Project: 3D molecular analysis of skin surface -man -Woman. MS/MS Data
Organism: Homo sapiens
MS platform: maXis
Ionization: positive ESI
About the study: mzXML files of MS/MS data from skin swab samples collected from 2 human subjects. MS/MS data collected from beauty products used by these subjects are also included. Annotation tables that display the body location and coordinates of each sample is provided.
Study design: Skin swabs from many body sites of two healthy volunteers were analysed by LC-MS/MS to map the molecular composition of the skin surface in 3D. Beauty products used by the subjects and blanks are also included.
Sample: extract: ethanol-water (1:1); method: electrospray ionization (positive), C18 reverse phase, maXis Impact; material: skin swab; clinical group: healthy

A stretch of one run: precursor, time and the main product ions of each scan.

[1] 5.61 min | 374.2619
major (>40%): 372.315; 255.231
moderate (10-40%): 149.063; 168.041; 256.251; 287.161; 263.233; 338.271; 123.120; 226.054; 249.145; 369.894; 267.149; 372.241; 111.971; 309.180; 132.084; 198.072; 359.232; 242.734; 234.882; 331.088; 131.102; 267.259; 142.963; 329.113; 346.695
minor (<10%): 327.916

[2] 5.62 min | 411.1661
major (>40%): 409.199; 409.245; 175.153
moderate (10-40%): 374.271; 371.235; 404.178; 315.727; 409.364; 357.205; 109.103; 409.256; 159.077; 379.095; 119.088; 132.175; 325.118; 91.032; 105.070; 333.148; 213.938; 245.187; 311.150; 409.324; 369.175; 395.185; 376.241; 150.147; 180.078; 350.209; 408.241; 180.937; 408.672; 408.744; 345.355

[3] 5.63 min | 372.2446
major (>40%): 313.246; 239.169; 314.240; 327.663; 269.267; 335.240; 337.236; 209.132; 359.888; 329.178; 170.013; 292.191; 215.071; 298.189; 357.257; 190.079; 217.187; 247.120; 268.259; 370.296; 111.120; 328.157; 263.198; 255.236; 264.158; 312.137; 103.054; 357.231; 237.139; 133.104; 303.155; 302.165; 356.310; 207.859
moderate (10-40%): 293.210; 311.129

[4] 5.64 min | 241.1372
major (>40%): 217.122; 207.111; 183.136; 225.193; 149.134; 152.028; 239.095; 172.984; 133.076; 143.110; 197.107; 163.081; 239.160

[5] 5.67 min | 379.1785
major (>40%): 377.226; 274.162; 322.189; 163.159; 329.189; 256.783; 369.206; 120.087; 159.082; 165.095; 261.123; 123.115; 363.241; 323.122
moderate (10-40%): 209.147; 235.123; 310.160; 341.246; 311.129; 296.230
minor (<10%): 133.934

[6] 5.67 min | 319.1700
major (>40%): 317.323; 316.310; 289.856
moderate (10-40%): 237.068; 262.072; 301.213; 112.079; 227.064; 317.208; 168.971; 316.331; 107.902; 234.123; 245.230; 213.126; 225.095; 255.999; 115.996; 301.798; 306.143
minor (<10%): 303.190; 291.695

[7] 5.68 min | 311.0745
major (>40%): 309.213; 177.102; 161.102; 239.106; 123.920; 227.154; 291.192; 304.203; 95.056; 226.902; 237.182; 97.998; 155.141; 249.155; 263.205; 163.076; 251.106; 274.096; 175.013; 234.233; 193.132
moderate (10-40%): 120.071; 293.210; 142.935; 144.892; 216.229

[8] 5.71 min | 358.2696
major (>40%): 322.314; 340.320; 155.111; 324.332
moderate (10-40%): 293.298; 298.303; 239.235; 211.141; 274.192; 302.283; 239.175; 257.917; 278.074; 155.148; 199.172; 246.235; 299.197; 291.294; 324.214; 126.092; 323.313; 156.953; 199.135; 246.076; 105.038; 356.224; 342.310; 294.308; 291.165; 204.178; 322.975; 341.227; 199.832
minor (<10%): 198.787; 304.314; 321.239

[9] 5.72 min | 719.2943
major (>40%): 716.418; 716.061; 121.105; 493.322; 237.142; 656.098; 223.137; 402.236; 261.120; 715.874; 359.341; 651.874; 109.103; 113.956; 172.105; 396.068; 715.624; 195.137; 319.185; 351.249; 453.254; 525.299; 605.046; 331.200; 201.140; 311.122; 560.430; 694.821; 268.145; 547.272; 554.561; 587.681; 715.698; 717.537; 377.168; 227.136

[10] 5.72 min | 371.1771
major (>40%): 209.115; 176.002; 199.048; 228.975; 311.125; 211.219; 255.239; 308.239; 297.139; 357.371; 214.089; 369.194; 308.299; 369.275; 325.175; 356.269; 149.071; 311.185
moderate (10-40%): 363.196; 320.095
minor (<10%): 313.905

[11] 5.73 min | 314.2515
major (>40%): 296.296
moderate (10-40%): 297.293; 266.274; 149.062; 148.901; 109.109; 165.169; 299.255; 228.969; 253.180; 275.095; 161.132; 278.287; 280.222; 280.282; 270.114
minor (<10%): 273.108; 115.059; 221.973; 134.160; 266.291; 263.243; 276.063; 304.251; 225.223; 279.200; 193.159; 237.949; 300.351; 143.108; 296.758

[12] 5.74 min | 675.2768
major (>40%): 189.125; 358.202; 667.721; 403.206; 221.146; 478.119; 584.327; 600.764; 513.194; 609.302; 618.801; 201.089; 161.097; 208.267; 333.209; 184.074; 454.344; 628.024; 353.296; 655.388; 365.144; 494.211; 583.350; 633.337; 342.232; 461.255; 491.220; 227.205; 316.102; 145.977; 300.075; 353.229; 387.155; 491.944; 365.228; 591.493

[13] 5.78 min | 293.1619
major (>40%): 160.136; 223.127
moderate (10-40%): 91.078; 224.964; 151.121; 159.080; 147.087; 161.099; 119.090; 229.165; 96.085; 135.125; 255.267; 177.012; 117.074; 133.101; 231.183; 163.142; 113.059; 220.009; 177.094; 274.235; 241.106; 276.200; 177.052; 149.027
minor (<10%): 203.064; 291.155

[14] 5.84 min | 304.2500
major (>40%): 212.238; 245.175; 284.301; 103.884; 233.153; 218.150; 285.292; 233.059; 302.137; 241.013; 203.149; 244.987; 256.856; 199.138; 196.066; 217.141; 181.049; 226.242
moderate (10-40%): 138.988; 256.056; 287.198; 96.957; 240.985; 299.052; 201.140; 166.982; 245.112; 301.266; 203.078

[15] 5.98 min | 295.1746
major (>40%): 160.137; 293.252; 293.206
moderate (10-40%): 135.086; 211.988; 100.078; 161.145; 293.157; 196.242; 211.962; 125.095; 165.092; 255.235; 233.201; 142.100; 185.099; 100.970; 142.121; 238.228; 219.215; 233.226; 252.309; 118.929; 193.198; 159.112; 278.223; 237.218; 248.178; 251.203; 77.889; 283.825; 173.128; 118.013; 205.981
minor (<10%): 277.185; 149.161

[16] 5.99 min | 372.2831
major (>40%): 336.330; 354.342; 247.148
moderate (10-40%): 337.321; 316.983; 370.356; 159.122; 324.318; 272.293; 191.104; 327.227; 318.154; 266.973; 279.237; 321.157; 346.146; 356.314; 186.809; 247.830; 253.249; 340.214; 304.998; 353.270; 370.139; 131.969; 205.125; 319.301; 331.160; 282.285; 334.322; 133.104; 254.250; 260.162; 337.042; 217.137; 332.149

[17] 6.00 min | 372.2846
major (>40%): 336.330; 251.106; 267.161; 294.072; 354.341
moderate (10-40%): 187.152; 193.120; 237.050; 177.067; 356.231; 253.264; 270.287; 335.739; 370.294; 144.966; 306.327; 355.229; 342.192; 370.265; 370.327; 184.155; 320.301; 243.159; 298.292; 117.117; 337.333; 338.333; 260.033; 355.345; 329.951; 308.795; 345.690

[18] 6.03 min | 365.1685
major (>40%): 331.102; 365.173; 221.141; 360.681; 363.275; 363.222; 347.039; 219.133; 207.143; 249.073; 343.212; 363.298; 363.161; 261.126; 363.285; 235.123; 227.165; 348.260; 271.926; 249.107; 363.250
moderate (10-40%): 360.988; 249.151

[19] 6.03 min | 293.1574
major (>40%): 160.138; 135.123; 291.191; 195.008
moderate (10-40%): 155.106; 196.842; 228.121; 165.008; 224.051; 233.144; 277.226; 275.194; 202.053; 215.147; 121.033; 142.126; 232.106; 291.223; 186.923; 201.092; 222.003; 247.192
minor (<10%): 163.101

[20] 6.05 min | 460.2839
major (>40%): 236.149; 395.732; 430.055; 199.172; 457.318; 131.007; 280.053; 165.061; 458.775; 283.172; 356.228; 417.250; 438.195; 457.352; 303.270; 313.242; 442.384; 322.157; 439.383; 443.314; 237.157; 422.110; 426.283; 427.286; 299.218; 335.196; 407.305; 442.353
moderate (10-40%): 413.259; 301.902; 247.157

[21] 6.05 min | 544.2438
major (>40%): 146.981; 486.275; 529.300; 393.214; 183.149; 482.175; 438.108; 236.970; 225.110; 135.123; 184.077; 454.331; 119.088; 227.197; 144.076; 405.211; 455.724; 305.231; 520.247; 160.136; 162.974; 541.126; 409.116; 261.036; 357.148; 526.494; 469.257; 297.798; 442.476; 485.318; 492.752; 525.365; 541.834
moderate (10-40%): 184.101; 228.139; 363.302

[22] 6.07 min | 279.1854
major (>40%): 195.139; 277.217; 209.154; 84.109; 187.154; 107.089; 261.229
moderate (10-40%): 196.145; 239.126; 127.077; 145.107; 207.145; 135.120; 137.138; 179.075; 181.119; 224.176; 110.107; 121.101; 147.125; 236.156; 159.125; 224.128; 241.165; 123.113; 175.150; 251.134; 93.069; 233.065; 219.100; 109.107; 221.079; 95.088; 262.230; 261.090; 261.065

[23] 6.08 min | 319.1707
major (>40%): 301.208
moderate (10-40%): 254.146; 255.219; 299.218; 102.095; 113.065; 317.129; 139.117; 274.218; 213.051; 168.167; 91.059; 283.236; 317.327; 302.213; 317.097; 292.178; 317.214; 235.169; 283.092; 233.098; 316.314

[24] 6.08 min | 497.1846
major (>40%): 315.211; 208.095; 173.065; 299.121; 121.105; 167.013; 184.074; 403.082; 309.246; 169.199; 335.262; 479.326; 494.255; 107.088; 381.253; 495.260; 125.097; 210.043; 307.154; 393.143; 457.178; 413.251; 495.331; 202.078; 375.138; 463.309; 494.325; 269.182; 341.195; 242.226; 392.216; 338.275; 485.261; 260.111; 453.140; 355.143

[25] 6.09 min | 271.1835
major (>40%): 253.211; 99.049; 269.208; 217.195
moderate (10-40%): 146.121; 235.209; 126.963; 251.254; 169.152; 205.085; 179.041; 225.230; 229.044; 158.962; 211.178; 251.206; 265.255; 254.224; 269.045; 256.140; 251.838; 253.239
minor (<10%): 213.216

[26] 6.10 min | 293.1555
major (>40%): 160.138; 110.063
moderate (10-40%): 135.083; 195.139; 155.024; 235.172; 121.114; 251.106; 142.121; 239.043; 291.155; 191.137; 276.199; 138.016; 231.100; 161.135; 106.060; 291.189
minor (<10%): 223.125

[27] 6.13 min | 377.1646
major (>40%): 345.672; 320.099; 237.077; 362.312; 153.025; 332.207; 356.182; 145.107; 342.188; 209.164; 239.178; 312.197; 272.070; 375.216; 175.145; 293.090; 374.779; 375.338; 375.250; 373.932
moderate (10-40%): 295.915; 299.176; 358.700; 296.898; 227.193; 243.193; 377.168; 233.153

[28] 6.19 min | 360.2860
major (>40%): 259.129; 307.327; 135.012; 318.178; 217.160; 331.178; 239.006; 247.025; 163.070; 318.931; 319.209; 342.338; 112.904; 207.209; 161.994; 176.964; 358.285; 267.158
moderate (10-40%): 235.135; 349.825
minor (<10%): 245.227

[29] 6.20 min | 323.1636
major (>40%): 321.248; 235.045; 321.171; 275.171; 168.157; 225.088; 243.010; 162.948; 312.699; 279.233; 195.131
moderate (10-40%): 285.309; 307.143; 155.111; 233.028; 307.188; 207.142; 281.212; 263.756

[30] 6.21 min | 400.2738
major (>40%): 283.264
moderate (10-40%): 284.267; 187.146; 341.270; 250.872; 331.102; 291.882; 254.136; 191.008; 355.056; 363.176; 377.802; 354.059; 239.236; 135.012; 192.786; 359.718; 219.171; 328.958; 239.080; 281.273; 298.165; 398.255; 229.110; 384.325; 393.158; 135.086; 340.981; 344.205; 101.064; 143.952; 226.905; 349.200; 193.043; 335.138; 296.922

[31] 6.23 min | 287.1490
major (>40%): 109.105; 173.081; 215.194; 113.065; 247.035; 271.237; 211.230; 113.097; 273.108; 179.174; 188.171; 285.286; 257.974; 193.995; 265.032
moderate (10-40%): 216.050

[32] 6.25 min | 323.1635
major (>40%): 321.247; 283.168; 152.994; 207.054; 307.251; 209.907; 225.761; 151.124; 273.102; 127.102; 155.141
moderate (10-40%): 302.141; 239.120; 285.278; 149.071; 139.117; 282.308; 269.176; 277.179; 229.053; 263.243; 315.939; 228.909; 321.200; 286.740; 177.017

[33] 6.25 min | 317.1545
major (>40%): 227.115; 248.169; 112.121; 289.175; 195.103; 299.200; 127.124; 224.954; 313.207; 253.220; 315.225; 273.961; 265.145; 315.129
moderate (10-40%): 315.183; 254.282; 273.984
minor (<10%): 162.142

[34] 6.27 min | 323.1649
major (>40%): 321.238; 125.099; 137.103; 283.272; 279.237; 302.172; 135.019; 223.134; 153.058; 210.190; 277.215; 179.142; 185.167; 229.201
moderate (10-40%): 248.012; 175.814; 120.080; 264.148

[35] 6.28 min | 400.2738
major (>40%): 283.266; 286.133; 341.268; 358.157; 269.708; 282.750; 204.018; 302.975; 296.295; 158.110; 134.892; 163.072; 192.104; 223.077; 319.230; 105.038
moderate (10-40%): 315.242; 111.042; 124.115; 249.255; 382.233; 155.101; 385.281; 398.190; 269.829; 235.111; 274.060; 293.196; 398.233; 277.938

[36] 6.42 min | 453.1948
major (>40%): 451.267; 357.231; 289.182; 311.174; 306.136; 451.235; 228.202; 227.210; 415.386; 369.121; 329.200; 123.075; 177.113; 262.214; 439.341; 442.781
moderate (10-40%): 435.317; 450.335; 259.120; 335.167; 413.218; 405.227; 420.247; 451.324; 393.135; 203.180; 243.159; 404.194; 135.116; 307.150; 408.245; 413.368; 122.108; 349.227

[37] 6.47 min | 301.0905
major (>40%): 257.150; 245.080; 215.027; 175.126; 185.985; 146.124; 267.022; 203.096; 111.120; 123.120; 97.108; 135.118; 275.155; 229.216; 109.101; 124.124; 239.135; 240.244
moderate (10-40%): 136.003; 184.239; 175.074; 276.255
minor (<10%): 281.324

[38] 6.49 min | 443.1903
major (>40%): 364.314; 363.309; 227.142; 160.138; 326.192; 441.252; 378.201; 245.143; 149.134; 363.374; 423.174; 271.188; 375.126; 381.296; 440.272
moderate (10-40%): 133.111; 426.266; 211.143; 227.037; 346.291; 193.123; 291.172; 441.292; 252.910; 241.149; 441.196; 374.964; 423.322; 274.080; 425.190; 301.145; 435.172; 430.963; 339.711; 340.078; 364.015

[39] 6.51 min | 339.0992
major (>40%): 131.000; 153.854; 156.094; 314.091; 301.136; 316.201; 322.189; 237.093; 250.192; 239.138; 321.243; 337.107; 337.207; 207.119; 285.181; 142.934; 277.255; 337.240; 171.029; 273.194; 227.202; 319.212; 291.178; 312.985; 320.223; 277.225; 215.030; 245.196; 243.218; 304.150
moderate (10-40%): 291.906; 289.855; 220.925; 265.087; 303.183; 291.206

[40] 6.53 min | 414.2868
major (>40%): 297.287; 315.119; 332.226; 405.779; 187.149; 333.148; 327.202; 409.231; 412.093; 355.285; 369.236; 340.776; 412.264; 108.976; 225.106; 211.013; 405.743; 410.887; 412.341; 198.080; 369.179; 144.105; 283.272; 217.122; 295.877; 272.149; 338.234; 396.318; 135.005; 326.256; 309.943; 336.378; 410.851; 346.320; 409.082
